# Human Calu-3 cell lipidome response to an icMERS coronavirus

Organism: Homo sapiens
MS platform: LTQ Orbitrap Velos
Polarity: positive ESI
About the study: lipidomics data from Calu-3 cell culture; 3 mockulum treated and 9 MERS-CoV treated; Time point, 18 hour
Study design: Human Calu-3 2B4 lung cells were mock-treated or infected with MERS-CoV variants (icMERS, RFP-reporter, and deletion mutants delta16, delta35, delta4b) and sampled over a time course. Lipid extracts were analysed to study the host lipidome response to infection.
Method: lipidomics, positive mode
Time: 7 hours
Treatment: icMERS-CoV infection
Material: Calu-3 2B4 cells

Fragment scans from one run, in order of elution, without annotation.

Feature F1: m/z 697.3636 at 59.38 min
strong (>30%): 323.328 340.012 680.263
medium (5-30%): 305.300 322.669 678.871

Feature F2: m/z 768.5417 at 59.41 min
strong (>30%): 120.966 146.982 164.008 184.073 563.539 605.550 627.531 709.514
medium (5-30%): 441.238 585.522 725.508
weak (<5%): 97.101 145.998 250.253 265.252 443.252 461.264 645.542

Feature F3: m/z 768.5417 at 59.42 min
strong (>30%): 627.653 709.594 725.556
medium (5-30%): 708.867
weak (<5%): 588.687 645.648

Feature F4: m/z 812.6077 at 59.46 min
strong (>30%): 752.686 753.554
medium (5-30%): 628.697 629.668 751.950

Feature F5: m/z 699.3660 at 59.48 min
strong (>30%): 323.318 324.331 325.389 682.268
medium (5-30%): 305.276 340.076 342.080
weak (<5%): 306.364 341.040 680.810

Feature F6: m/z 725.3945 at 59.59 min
strong (>30%): 364.226 601.557 627.577 681.513 682.520
medium (5-30%): 361.257 362.262 365.280 386.284 579.556 600.525 605.663 666.499 706.617 707.638
weak (<5%): 163.916 583.676 584.614

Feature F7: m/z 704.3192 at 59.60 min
strong (>30%): 184.045 364.295 365.332 366.374 563.654 686.775
medium (5-30%): 185.043 340.411 341.345 391.415 392.424 393.324 579.691 685.863
weak (<5%): 266.295

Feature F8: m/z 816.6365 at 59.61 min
strong (>30%): 183.981
medium (5-30%): 184.971 185.957 432.296 631.602 757.604
weak (<5%): 693.628 773.557

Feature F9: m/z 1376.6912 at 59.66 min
strong (>30%): 587.498 768.595 780.643 789.492 791.752 816.835 829.094 885.688 905.054 1091.746 1108.796 1163.185 1217.860 1273.630 1316.935 1358.446 1359.156
medium (5-30%): 812.695

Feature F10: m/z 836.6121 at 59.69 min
strong (>30%): 146.982 184.073 631.565 653.546
medium (5-30%): 467.253 777.539 836.615
weak (<5%): 293.283

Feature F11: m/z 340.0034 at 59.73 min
strong (>30%): 121.149 266.321 276.125 322.363
medium (5-30%): 97.002 103.989 109.150 131.096 153.069 209.154 219.030 247.290 248.258 279.162 280.278 305.331 323.334 325.065

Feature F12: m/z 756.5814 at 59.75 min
strong (>30%): 364.292 392.319 393.308 394.283
medium (5-30%): 363.293 365.279 366.269 615.640 697.570 738.651
weak (<5%): 391.326

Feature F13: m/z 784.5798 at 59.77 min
strong (>30%): 725.585
medium (5-30%): 183.968 601.586 643.648 724.647

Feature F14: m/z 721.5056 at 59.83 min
strong (>30%): 183.989 371.062
medium (5-30%): 184.989 580.629

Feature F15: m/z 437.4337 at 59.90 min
strong (>30%): 383.413
medium (5-30%): 363.404
weak (<5%): 345.380 365.384

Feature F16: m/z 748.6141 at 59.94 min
strong (>30%): 183.991 607.626
medium (5-30%): 184.998 185.968 364.243 605.606 606.638

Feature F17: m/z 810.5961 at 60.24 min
strong (>30%): 146.982 605.550 627.531
medium (5-30%): 184.073 467.253 751.523 810.599

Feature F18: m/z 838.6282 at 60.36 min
strong (>30%): 184.006 653.655 779.667
medium (5-30%): 655.774 778.700 780.724
weak (<5%): 791.663

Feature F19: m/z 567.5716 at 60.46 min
strong (>30%): 310.375 311.351
medium (5-30%): 283.320 299.364 300.359 327.389 328.390 329.398 548.676 549.666
weak (<5%): 301.349 312.353

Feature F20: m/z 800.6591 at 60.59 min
strong (>30%): 184.005 782.670
medium (5-30%): 184.997 620.631 638.710 659.720 757.564
weak (<5%): 677.665 741.633 758.664

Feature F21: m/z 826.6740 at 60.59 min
strong (>30%): 184.073
medium (5-30%): 120.966 164.008 222.014 605.551 627.532 643.582 685.550 767.578 783.525
weak (<5%): 162.956 185.076 487.218

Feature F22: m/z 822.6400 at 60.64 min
strong (>30%): 822.643
medium (5-30%): 184.073

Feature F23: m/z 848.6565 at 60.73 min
strong (>30%): 848.656
medium (5-30%): 184.073
weak (<5%): 125.000 167.980 484.323 668.597 686.605 805.510

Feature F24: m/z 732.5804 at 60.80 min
strong (>30%): 364.296 365.299 366.280 392.323 393.293 394.290 714.639
medium (5-30%): 184.001 339.303 340.294 341.300 367.327 368.340 369.340
weak (<5%): 591.613 713.711

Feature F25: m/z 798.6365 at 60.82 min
strong (>30%): 183.973 657.635
medium (5-30%): 739.544
weak (<5%): 738.568

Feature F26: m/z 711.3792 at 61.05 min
strong (>30%): 337.311 694.244
medium (5-30%): 319.313 339.975 441.228 442.232 590.614 591.624 612.645 613.582
weak (<5%): 564.649 586.668 692.804

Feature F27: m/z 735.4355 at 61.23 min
strong (>30%): 184.004 361.410 379.389 718.273
medium (5-30%): 322.013 593.701 594.737 611.690
weak (<5%): 592.674 637.647

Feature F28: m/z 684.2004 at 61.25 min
strong (>30%): 221.084 341.018 355.070 359.028 429.088
medium (5-30%): 147.066 149.045 207.032 223.064 225.043 239.095 266.999 281.051 285.010 299.062 400.984 475.003
weak (<5%): 342.018

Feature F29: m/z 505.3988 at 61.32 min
strong (>30%): 487.514
medium (5-30%): 281.129 417.219 459.464 488.473 497.028
weak (<5%): 133.144 405.435 433.531 473.389 486.805

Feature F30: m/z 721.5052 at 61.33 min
strong (>30%): 184.006
medium (5-30%): 185.018 580.747
weak (<5%): 703.722 704.703

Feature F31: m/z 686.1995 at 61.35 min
strong (>30%): 149.045 221.084 225.043 341.017 342.018 343.015 355.070 357.067 359.028 360.028 361.026 431.086
medium (5-30%): 223.080 281.051 285.009 356.070 402.983 429.088

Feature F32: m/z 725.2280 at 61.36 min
strong (>30%): 364.279 365.290 627.626 666.598 681.586
medium (5-30%): 351.419 361.272 362.404 486.533 578.654 579.699 600.632 601.668 605.741 682.703 706.703 707.642 708.510

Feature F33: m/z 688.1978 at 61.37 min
strong (>30%): 149.045 221.084 223.080 341.017 342.017 343.015 344.015 345.013 357.067 361.026 362.027 363.023 431.086 433.085
medium (5-30%): 356.070 358.068 359.059 360.029

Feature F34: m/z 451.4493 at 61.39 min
strong (>30%): 397.473
medium (5-30%): 377.456
weak (<5%): 359.424 379.441

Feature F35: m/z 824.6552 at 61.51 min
strong (>30%): 184.073 824.657
weak (<5%): 146.982

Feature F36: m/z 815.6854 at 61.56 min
strong (>30%): 183.954
medium (5-30%): 184.921 185.958 797.700 815.696

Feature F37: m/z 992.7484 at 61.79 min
strong (>30%): 810.813 932.807 933.856 974.692 975.757
medium (5-30%): 329.994 461.365 536.172 608.617 649.582 651.036 686.675 774.514 808.770 812.913 831.022 880.769 934.740

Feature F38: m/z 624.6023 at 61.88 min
strong (>30%): 149.045 221.084 225.043 281.051
medium (5-30%): 147.065 207.032 239.095 295.103 299.061 355.069
weak (<5%): 167.055 209.012 341.018

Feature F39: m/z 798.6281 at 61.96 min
strong (>30%): 183.991 617.689 618.672 635.704 738.629 739.617
medium (5-30%): 605.776 616.680 619.692 620.743 634.726 636.677 657.654 737.697 754.645
weak (<5%): 656.691 755.592

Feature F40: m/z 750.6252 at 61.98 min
strong (>30%): 184.073
medium (5-30%): 185.077 186.077 626.583

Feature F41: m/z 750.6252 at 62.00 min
strong (>30%): 183.992 626.667
medium (5-30%): 185.012 185.979 364.242 390.423 609.636
weak (<5%): 387.375 732.683

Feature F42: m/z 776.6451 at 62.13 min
strong (>30%): 183.998 652.700
medium (5-30%): 185.009 186.014 635.694

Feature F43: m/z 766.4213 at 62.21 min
strong (>30%): 707.579 723.652
medium (5-30%): 184.002 625.666 643.641 668.663
weak (<5%): 406.481 642.766 748.831 749.629

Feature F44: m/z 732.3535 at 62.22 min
strong (>30%): 184.073 732.351

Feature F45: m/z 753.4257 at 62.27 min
strong (>30%): 392.297 393.389 709.619 710.618
medium (5-30%): 163.999 184.111 361.290 362.346 364.400 365.419 414.328 611.700 612.655 628.770 629.742 655.685 693.518 735.702

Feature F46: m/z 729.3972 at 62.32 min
strong (>30%): 353.385 711.148 712.484
medium (5-30%): 342.106 343.077 344.094 355.254 366.416 390.281 393.401 631.786 657.923 669.650 670.631 671.786 685.620 711.767
weak (<5%): 601.674

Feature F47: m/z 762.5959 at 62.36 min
strong (>30%): 184.007
medium (5-30%): 184.986 577.586
weak (<5%): 186.087

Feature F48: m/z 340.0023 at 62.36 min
strong (>30%): 130.991 276.042 340.004
medium (5-30%): 91.008 95.085 105.024 121.019 196.983 218.985 230.020
weak (<5%): 97.101 104.016 109.101 121.101 135.117 216.989 263.009

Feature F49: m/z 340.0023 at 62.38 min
strong (>30%): 275.993 322.289
medium (5-30%): 103.979 110.109 111.102 130.998 218.964 248.311 263.170 265.251 266.325 280.207 285.301 294.201 298.284 304.297 305.180 323.303

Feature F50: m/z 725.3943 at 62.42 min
strong (>30%): 351.350 708.294
medium (5-30%): 340.008 707.159

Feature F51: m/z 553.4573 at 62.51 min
strong (>30%): 535.460 536.614
medium (5-30%): 313.232 353.373 379.336 407.327 494.528 495.432 496.688 497.495 517.597 518.526 544.781
weak (<5%): 287.281 542.589

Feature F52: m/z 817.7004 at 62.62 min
strong (>30%): 183.951
medium (5-30%): 184.962 185.957 654.746 655.681 799.720

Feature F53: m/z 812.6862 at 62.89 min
strong (>30%): 631.790 632.724 649.761
medium (5-30%): 619.748 630.832 633.737 634.751 648.801 650.724 752.717 753.676
weak (<5%): 264.283

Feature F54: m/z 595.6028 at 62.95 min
strong (>30%): 309.337 310.299 311.291
medium (5-30%): 312.260 327.323 328.308 329.314 577.631 595.605
weak (<5%): 576.634

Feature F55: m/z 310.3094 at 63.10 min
strong (>30%): 309.326 310.309
weak (<5%): 310.136 310.167 310.185 310.221 310.382

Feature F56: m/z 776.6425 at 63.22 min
strong (>30%): 184.073
medium (5-30%): 185.077 186.077 652.599

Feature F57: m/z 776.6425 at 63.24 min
strong (>30%): 183.979
medium (5-30%): 184.974 186.057 392.364 591.590 635.650 652.664
weak (<5%): 385.268 577.545 758.735

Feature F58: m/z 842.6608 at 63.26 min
strong (>30%): 184.015
medium (5-30%): 657.705 783.784
weak (<5%): 782.858 824.988

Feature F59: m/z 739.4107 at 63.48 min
strong (>30%): 339.961 347.334 365.316 722.516
medium (5-30%): 592.610 614.640 618.670 619.685 640.690 641.671 720.792 721.837
weak (<5%): 593.629 615.727 679.546

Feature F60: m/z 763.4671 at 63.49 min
strong (>30%): 389.427 407.382 746.310
medium (5-30%): 183.976 322.017 506.182
weak (<5%): 185.027 283.008 507.201 508.116 621.756 622.634 639.583 744.794

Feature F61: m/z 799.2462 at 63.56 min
strong (>30%): 184.000 739.616
medium (5-30%): 657.754 738.698 740.701 780.743 781.719
weak (<5%): 185.014 755.549

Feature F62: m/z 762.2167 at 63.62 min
strong (>30%): 184.005 281.061 283.053 431.164 505.208 506.190 507.189 620.719
medium (5-30%): 184.994 282.071 284.070 285.061 301.048 357.117 432.206 433.159 504.194 621.674

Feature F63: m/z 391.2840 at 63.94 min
strong (>30%): 148.962 279.136
medium (5-30%): 71.095 113.062 166.969 261.016 294.364 373.324
weak (<5%): 331.280

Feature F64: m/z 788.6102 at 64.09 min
strong (>30%): 183.973
medium (5-30%): 603.652 647.669
weak (<5%): 646.707 770.760

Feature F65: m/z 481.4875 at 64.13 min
strong (>30%): 426.491 427.461
medium (5-30%): 406.498 407.445 425.488 463.469
weak (<5%): 389.480 391.425 405.490 428.450

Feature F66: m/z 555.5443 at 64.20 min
strong (>30%): 555.539
medium (5-30%): 201.086 537.472 538.476
weak (<5%): 202.099 259.257 309.171 397.343 423.343 467.346 479.422 495.377 496.477 497.327 512.689 539.424 546.989 547.797

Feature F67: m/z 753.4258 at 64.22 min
strong (>30%): 361.331 379.391 736.283
medium (5-30%): 340.001 378.760
weak (<5%): 734.907

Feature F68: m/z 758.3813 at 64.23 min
strong (>30%): 364.266 392.284 420.305 740.657
medium (5-30%): 183.986 339.316 367.276 395.381 446.300 503.079 739.986
weak (<5%): 281.021 390.368 429.199 448.335 617.570 698.601

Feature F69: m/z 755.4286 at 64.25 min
strong (>30%): 361.422 379.428 380.415 381.422 738.494
medium (5-30%): 340.042 341.031 342.046 362.444 363.429 736.876 737.794
weak (<5%): 695.674 696.612 711.783 735.633

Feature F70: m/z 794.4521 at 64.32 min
strong (>30%): 184.073
medium (5-30%): 146.982 670.610 735.529
weak (<5%): 164.008 185.077 307.301 589.556 751.558

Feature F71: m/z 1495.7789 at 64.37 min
strong (>30%): 545.706 599.684 721.630 873.682 875.618 897.549 1452.243 1477.972
medium (5-30%): 775.621 879.674 890.841 899.721 1059.946 1209.389 1336.159 1435.388 1460.985

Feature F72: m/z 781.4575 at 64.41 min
strong (>30%): 640.692 656.693 683.693 721.582 737.646 738.647
medium (5-30%): 392.328 393.291 414.322 420.357 421.433 442.415 639.664 657.758 661.692 722.684 763.627 764.524

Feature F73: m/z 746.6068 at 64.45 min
strong (>30%): 183.961
medium (5-30%): 378.335 605.609 728.640
weak (<5%): 406.380 434.346

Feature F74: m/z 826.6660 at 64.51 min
strong (>30%): 184.020 767.709
medium (5-30%): 627.647 664.845 685.759 766.775 783.718 809.080
weak (<5%): 222.009 643.753 725.752
